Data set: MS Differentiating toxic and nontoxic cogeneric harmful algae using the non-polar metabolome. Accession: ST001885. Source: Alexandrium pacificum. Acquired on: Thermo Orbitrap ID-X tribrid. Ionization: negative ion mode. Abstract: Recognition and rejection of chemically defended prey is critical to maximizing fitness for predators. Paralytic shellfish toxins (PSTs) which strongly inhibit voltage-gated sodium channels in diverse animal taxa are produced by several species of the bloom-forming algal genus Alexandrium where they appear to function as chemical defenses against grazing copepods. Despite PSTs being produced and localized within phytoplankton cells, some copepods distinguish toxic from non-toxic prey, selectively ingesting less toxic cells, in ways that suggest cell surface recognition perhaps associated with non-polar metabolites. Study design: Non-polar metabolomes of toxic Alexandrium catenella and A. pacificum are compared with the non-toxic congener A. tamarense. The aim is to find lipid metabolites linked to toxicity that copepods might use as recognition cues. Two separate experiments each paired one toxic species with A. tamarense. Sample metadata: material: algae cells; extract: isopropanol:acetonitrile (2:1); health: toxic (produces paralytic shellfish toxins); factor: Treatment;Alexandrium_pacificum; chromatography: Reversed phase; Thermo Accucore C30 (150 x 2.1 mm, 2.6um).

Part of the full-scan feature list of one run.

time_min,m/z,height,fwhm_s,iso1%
2.10,513.311,1.8e5,4,-
2.10,670.417,1.7e5,6,-
2.10,481.354,1.5e5,20,-
2.10,458.162,1.3e5,4,-
2.10,678.363,1.1e5,5,-
2.11,531.319,6.3e5,4,32
2.11,377.237,3.7e5,5,26
2.11,369.301,3.6e5,7,36
2.11,489.278,2.8e5,3,-
2.11,475.268,2.7e5,2,-
2.11,896.505,2.1e5,3,51
2.11,417.241,1.9e5,4,-
2.11,349.236,1.5e5,2,-
2.11,1280.432,1.1e5,2,-
2.11,399.312,1.1e5,12,-
2.11,475.291,1.1e5,9,-
2.11,523.259,1.0e5,3,-
2.12,159.975,6.3e5,7,-
2.12,688.216,4.6e5,4,26
2.12,478.295,3.1e5,5,-
2.12,707.347,2.6e5,3,-
2.12,156.981,2.5e5,7,-
2.12,391.252,2.1e5,3,-
2.12,539.396,1.7e5,24,-
2.12,439.286,1.7e5,6,39
2.12,561.252,1.3e5,6,-
2.12,875.560,1.2e5,2,-
2.12,457.333,1.2e5,5,-
2.12,499.365,1.2e5,19,-
2.12,1532.026,1.1e5,3,-
2.12,428.347,1.1e5,6,-
2.13,1087.494,4.2e5,3,98
2.13,710.505,3.4e5,4,-
2.13,1315.572,2.8e5,5,111
2.13,859.452,2.4e5,5,-
2.13,341.269,2.4e5,6,-
2.13,753.203,2.0e5,4,-
2.13,497.289,1.6e5,3,-
2.13,510.268,1.3e5,6,-
2.13,706.380,1.1e5,6,-
2.13,401.270,1.1e5,4,-
2.14,423.291,5.3e5,7,28
2.14,669.184,4.1e5,3,36
2.14,854.543,3.8e5,4,52
2.14,684.433,3.0e5,4,53
2.14,511.401,2.8e5,14,-
2.14,787.477,2.5e5,3,-
2.14,453.334,2.1e5,3,-
2.14,753.410,1.8e5,3,-
2.14,703.388,1.7e5,4,-
2.14,729.404,1.5e5,3,-
2.14,500.271,1.3e5,3,-
2.14,386.270,1.2e5,3,-
2.14,569.405,1.1e5,17,-
2.14,580.325,1.1e5,8,-
2.15,475.268,5.9e5,4,34
2.15,833.437,4.8e5,3,42
2.15,427.343,4.1e5,5,-
2.15,501.267,3.8e5,4,46
2.15,558.192,2.9e5,3,-
2.15,854.491,2.6e5,4,60
2.15,845.472,2.4e5,7,61
2.15,879.478,2.3e5,8,54
2.15,852.476,2.0e5,6,-
2.15,474.272,2.0e5,4,-
2.15,429.286,1.8e5,8,-
2.15,465.359,1.7e5,12,-
2.15,525.381,1.7e5,15,53
2.15,723.417,1.6e5,4,-
2.15,863.447,1.5e5,3,-
2.15,325.184,1.5e5,5,-
2.15,353.306,1.5e5,4,-
2.15,868.459,1.3e5,2,84
2.15,421.275,1.2e5,7,-
2.15,540.400,1.2e5,2,-
2.15,850.487,1.2e5,3,-
2.15,471.370,1.2e5,17,-
2.15,421.332,1.1e5,6,-
2.15,583.421,1.1e5,18,-
2.16,409.332,6.6e5,4,28
2.16,172.830,6.1e5,6,-
2.16,755.420,3.3e5,3,51
2.16,174.829,2.7e5,5,-
2.16,172.832,2.7e5,8,-
2.16,562.351,2.2e5,3,-
2.16,578.346,1.9e5,4,-
2.16,485.385,1.9e5,6,-
2.16,639.388,1.7e5,4,-
2.16,564.338,1.7e5,3,-
2.16,705.404,1.7e5,5,47
2.16,395.263,1.6e5,2,-
2.16,903.440,1.5e5,3,-
2.16,737.517,1.5e5,2,-
2.16,413.364,1.3e5,6,-
2.16,599.304,1.1e5,3,-
2.16,176.826,1.1e5,3,-
2.16,753.404,1.1e5,8,-
2.17,527.300,3.4e5,3,-
2.17,441.359,2.3e5,8,37
2.17,748.867,2.0e5,6,-
2.17,796.398,1.7e5,2,-
2.17,174.827,1.6e5,6,-
2.17,497.295,1.6e5,3,-
2.17,1005.507,1.5e5,6,-
2.17,972.511,1.5e5,4,-
2.17,1063.047,1.5e5,2,-
2.17,877.462,1.4e5,6,61
2.17,969.504,1.2e5,9,-
2.17,527.193,1.1e5,4,-
2.17,323.259,1.1e5,6,-
2.17,512.405,1.1e5,9,-
2.18,795.274,3.3e5,3,39
2.18,505.354,3.2e5,4,-
2.18,724.409,1.7e5,4,100
2.18,379.252,1.4e5,4,-
2.18,746.449,1.3e5,3,-
2.18,479.375,1.3e5,8,-
2.18,788.496,1.0e5,6,-
2.19,399.254,5.0e5,4,23
2.19,548.382,4.2e5,4,28
2.19,989.512,3.5e5,5,68
2.19,383.317,2.6e5,6,23
2.19,961.517,2.2e5,6,-
2.19,651.305,1.3e5,3,-
2.19,605.315,1.2e5,3,-
2.19,473.005,1.1e5,14,-
2.20,369.207,7.0e5,4,19
2.20,991.528,6.3e5,9,60
2.20,667.168,6.3e5,4,40
2.20,381.301,3.8e5,7,25
2.20,413.339,3.7e5,5,40
2.20,918.989,2.4e5,4,-
2.20,439.274,1.8e5,4,-
2.20,401.143,1.6e5,4,-
2.20,459.312,1.2e5,3,-
2.21,301.217,3.5e5,3,-
2.21,1726.069,2.9e5,4,102
2.21,516.319,2.0e5,4,-
2.21,441.301,1.1e5,6,-
2.22,703.338,2.5e5,4,45
2.22,881.449,2.4e5,5,-
2.22,767.426,2.4e5,4,61
2.22,754.415,1.8e5,2,-
2.22,847.452,1.6e5,4,41
2.22,616.362,1.4e5,4,-
2.22,1680.059,1.4e5,3,142
2.22,195.811,1.3e5,3,-
2.22,176.998,1.1e5,11,-
2.22,828.548,1.1e5,3,-
2.22,460.257,1.0e5,2,-
2.22,429.265,5.6e5,3,24
2.22,594.349,4.5e5,3,-
2.22,795.457,4.3e5,4,63
2.22,1415.784,3.5e5,3,63
2.22,803.426,3.0e5,3,46
2.22,1028.103,2.8e5,2,63
2.22,423.348,2.8e5,8,-
2.22,1432.811,2.5e5,3,66
2.22,1023.068,2.4e5,3,-
2.22,711.231,1.6e5,3,-
2.22,197.808,1.4e5,3,-
2.22,667.361,1.4e5,2,-
2.22,483.300,1.2e5,3,-
2.22,881.493,1.2e5,9,-
2.22,683.521,1.2e5,3,-
2.22,893.494,1.2e5,9,-
2.22,956.516,1.1e5,6,-
2.22,908.575,1.0e5,7,-
2.23,748.431,7.2e5,4,40
2.23,339.232,6.7e5,3,25
2.23,708.887,4.9e5,4,61
2.23,394.273,4.7e5,3,-
2.23,1756.115,3.4e5,3,97
2.23,853.478,2.9e5,4,-
2.23,891.515,2.4e5,5,49
2.23,667.403,2.4e5,4,99
2.23,358.296,2.3e5,4,-
2.23,365.236,2.2e5,3,-
2.23,1710.108,1.9e5,4,126
2.23,747.289,1.8e5,3,72
2.23,718.379,1.4e5,4,139
2.23,354.220,1.2e5,3,-
2.24,699.195,6.5e5,4,43
2.24,926.600,4.4e5,4,59
2.24,518.280,3.1e5,4,-
2.24,939.130,1.3e5,3,-
2.24,543.289,1.3e5,4,-
2.24,396.270,1.3e5,3,-
2.24,818.543,1.1e5,2,-
2.24,276.992,1.1e5,6,-
2.24,378.142,1.1e5,2,-
2.25,658.372,6.4e5,4,39
2.25,835.477,5.3e5,3,60
2.25,277.218,2.9e5,3,-
2.25,915.515,2.2e5,3,-
2.25,825.444,1.9e5,4,76
2.25,651.484,1.8e5,6,-
2.25,759.445,1.1e5,7,-
2.25,668.407,1.1e5,4,-
2.25,738.447,1.0e5,2,-
